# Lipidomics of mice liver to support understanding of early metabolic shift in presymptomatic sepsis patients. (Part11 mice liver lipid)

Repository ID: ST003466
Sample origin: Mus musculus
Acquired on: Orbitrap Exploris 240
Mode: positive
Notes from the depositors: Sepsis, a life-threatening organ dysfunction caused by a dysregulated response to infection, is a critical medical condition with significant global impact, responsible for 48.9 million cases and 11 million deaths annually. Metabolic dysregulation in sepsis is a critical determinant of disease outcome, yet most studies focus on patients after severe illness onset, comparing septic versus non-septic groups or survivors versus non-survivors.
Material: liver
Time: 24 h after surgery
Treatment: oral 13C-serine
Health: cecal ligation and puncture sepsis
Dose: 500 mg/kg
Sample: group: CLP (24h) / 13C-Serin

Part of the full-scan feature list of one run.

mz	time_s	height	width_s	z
781.056	453	1.7e6	3	-
227.449	453	1.7e6	11	-
398.762	454	2.4e6	8	-
1157.829	455	3.7e6	8	-
770.565	455	3.4e6	12	-
1149.841	456	3.0e6	8	-
1160.338	457	2.9e6	12	-
745.196	457	2.6e6	6	-
1158.333	458	2.0e6	4	-
671.151	458	1.6e6	5	-
833.583	459	2.5e6	6	-
806.264	459	1.7e6	7	-
1160.836	459	1.2e6	4	-
831.653	459	1.1e6	4	-
779.045	460	1.5e6	4	-
669.152	460	3.6e6	10	1
842.521	460	3.0e6	9	1
1159.336	460	2.9e6	7	2
812.040	460	2.1e6	5	-
1190.321	460	1.4e6	3	1
1198.315	460	9.3e5	3	-
781.056	461	3.0e6	8	-
804.262	461	2.9e6	11	1
1182.830	462	2.2e6	6	2
807.260	462	1.2e6	3	-
1169.323	462	9.8e5	3	-
848.543	462	2.2e6	6	1
860.613	462	1.2e6	5	1
818.276	462	1.1e6	7	-
1162.345	462	1.0e6	5	-
744.260	463	1.0e6	7	1
688.215	463	7.1e5	8	-
1169.833	463	6.7e5	4	-
768.553	463	6.6e5	3	-
686.220	464	1.5e6	10	-
1196.838	464	7.4e5	5	-
942.534	464	5.3e5	4	-
783.072	464	9.6e5	9	-
732.557	464	5.9e5	8	-
791.055	465	1.1e6	5	-
